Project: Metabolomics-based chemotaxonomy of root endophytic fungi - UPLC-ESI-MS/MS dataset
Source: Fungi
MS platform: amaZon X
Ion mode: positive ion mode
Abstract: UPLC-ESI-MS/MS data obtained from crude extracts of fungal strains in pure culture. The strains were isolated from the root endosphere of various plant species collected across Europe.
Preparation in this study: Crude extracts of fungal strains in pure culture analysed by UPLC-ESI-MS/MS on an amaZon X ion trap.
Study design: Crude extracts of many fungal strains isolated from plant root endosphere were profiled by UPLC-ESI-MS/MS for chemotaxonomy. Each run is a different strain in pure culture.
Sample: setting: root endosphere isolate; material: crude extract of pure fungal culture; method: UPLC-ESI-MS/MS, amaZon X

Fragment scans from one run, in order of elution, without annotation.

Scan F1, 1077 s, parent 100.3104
strong (>30%): 100.554

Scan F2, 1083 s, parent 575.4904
strong (>30%): 235.087 554.615 534.527 268.965 555.557 540.303 532.777 558.498 559.401 311.197
medium (5-30%): 291.041 533.483 439.428 358.305 239.045 558.150 526.267 523.601 393.293 374.681 534.997 557.684 263.071 495.236 550.619 352.053 241.126 569.802 558.857 526.613 547.090 336.046 489.144 557.200 472.991 509.788

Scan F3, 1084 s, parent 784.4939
strong (>30%): 601.479 599.509 722.377 602.542 679.406 750.659 759.537 764.899 600.329 762.126 753.015 760.765 707.210 754.084 717.656 742.992 774.456 713.526 763.456 678.487 764.251 696.867 504.428 765.457 680.426 754.531 722.588 455.260
medium (5-30%): 520.361 736.236 711.492 726.586 466.242 682.355 473.054 750.228

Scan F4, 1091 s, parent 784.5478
strong (>30%): 749.837 762.877 601.543 722.425 736.649 685.470 737.277 765.346 502.391 662.768 751.549 766.241 596.277 608.076 602.634 738.376 779.041 696.443 481.116 525.178 774.583 779.678 782.488 599.373 764.298 742.518 746.394 443.303 781.606 527.307 598.393 743.670 600.575 435.061 771.671 773.629

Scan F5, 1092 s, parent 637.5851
strong (>30%): 592.204 618.351 623.739 608.756 603.679 577.665 187.048 614.849 591.339 613.067 605.934 341.203 587.303 619.344 626.086 616.957 506.714 603.976 599.711 337.310 628.096 553.422
medium (5-30%): 357.164 267.866 634.532 627.837 591.507 548.897 356.116 566.178 627.544 633.765 635.082 579.272 301.091

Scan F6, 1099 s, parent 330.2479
strong (>30%): 318.878 273.143 310.872 270.046 313.887 293.230 306.104 317.803 294.334 287.037 285.115 284.290 311.204 195.118 246.046 318.029 189.205 266.022 308.062

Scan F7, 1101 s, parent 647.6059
strong (>30%): 441.284 385.190 591.456 442.232
medium (5-30%): 630.219 329.095 347.196 335.111 592.322 600.247 611.481 348.119 627.568 624.830 234.984 517.510 535.273 577.296 613.388 609.899 423.196 605.000 628.587 631.329 627.819 613.883 629.402 606.353 607.329 583.832 623.789 593.868 628.178 549.267 543.622 570.082

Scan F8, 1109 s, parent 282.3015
strong (>30%): 265.209 247.246 179.959
medium (5-30%): 263.229 245.253 183.970 241.779 177.171 212.115 149.125 259.766 258.779 125.063 271.788 259.002 266.059 205.028 121.115 181.121 260.946 152.972 111.078 109.140 192.241 248.960 225.180 248.265 137.107 262.056 179.111 220.007 169.131 201.958 261.835 191.198 219.769

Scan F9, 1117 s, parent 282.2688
strong (>30%): 247.214 265.247
medium (5-30%): 135.003 180.045 109.092 263.073 259.744 177.168 184.133 241.825 111.063 151.151 201.969 149.101 248.171 249.201 245.152 212.071 255.729 261.901 121.080 239.806 260.135 137.053 221.067 115.035 191.129 123.100 181.068 271.022 220.052 150.052 212.219 280.147 195.061

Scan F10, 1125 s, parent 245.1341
strong (>30%): 172.992
medium (5-30%): 217.077 226.119 228.947 120.136 184.042 223.222 224.870 173.943 226.895 170.927 203.012 201.881 214.053 184.779 242.845
weak (<5%): 199.919 109.115 175.178 124.958

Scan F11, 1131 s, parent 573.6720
strong (>30%): 527.723 513.721
medium (5-30%): 525.767 526.827 511.751 528.718 532.946 514.737 532.053 533.184 533.956 534.986 535.364 514.108 528.135 512.747 532.473
weak (<5%): 536.948 534.243 531.380 536.409 537.263 535.611 499.732 538.536 538.239 534.578 533.466 535.864 549.009 527.124 528.356 547.135 525.211 546.546 548.071

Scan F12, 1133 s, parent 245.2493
strong (>30%): 173.004 120.021
medium (5-30%): 217.070 227.897 226.217 215.047 183.980 170.920 228.866 227.003 200.045 212.150 225.834 185.147 219.115 201.916 240.950 202.885
weak (<5%): 222.868 189.008 107.085

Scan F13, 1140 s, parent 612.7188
strong (>30%): 552.719 566.756
medium (5-30%): 553.724 564.744 567.774 550.742 574.284 552.383 572.732 572.092 582.420 551.714 574.712 572.407 571.288 575.369 573.699 571.826 513.678
weak (<5%): 578.427 572.901 576.280 565.819 575.166 582.698 565.587 575.861 573.303 589.732 592.324 576.997 570.767 582.970 593.017 577.488 593.642

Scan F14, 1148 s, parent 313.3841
strong (>30%): 123.084 109.081 257.277 296.321 237.227 111.096 107.140 239.190
medium (5-30%): 268.175 269.770 103.066 165.209 167.147 253.946 295.248 291.713 299.741 221.025 195.120 285.053 290.739 305.897 238.056 135.079 266.303 163.053 239.928 255.011 238.931 151.084 137.066 125.119 194.866 292.954 165.866 169.042

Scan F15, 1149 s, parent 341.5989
strong (>30%): 123.046 285.212 320.049 294.825 324.198 311.743 137.047 328.960 100.049 320.929 316.678 153.146 121.034 109.005 139.148 296.992
medium (5-30%): 323.836 323.238 295.756 282.241 261.898 164.115 118.897 250.053 247.084 340.054 179.116 335.303 307.054 248.128 286.088 301.254 308.021 251.141 165.056 257.241

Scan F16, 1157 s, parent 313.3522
strong (>30%): 123.081 257.237 109.111 253.878 125.098 258.178 113.069 295.189 199.134 239.137
medium (5-30%): 311.272 296.813 248.951 138.178 219.209 222.148 293.745 291.787 212.964 126.044 210.876 163.154 294.816 271.321 253.124 240.178 134.958 237.215 305.697 223.928 277.932 133.112 281.838 289.705 245.838 307.772

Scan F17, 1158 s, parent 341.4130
strong (>30%): 109.082 285.304 111.058 294.861 322.205 123.097 339.824
medium (5-30%): 282.914 295.963 117.067 216.928 163.178 315.368 165.033 322.897 154.084 135.178 137.069 145.022 250.740 248.022 284.130 336.026 331.150 312.192 323.383 249.274 295.745 337.337 279.866 247.241 316.710 314.960 299.272 122.050 336.994
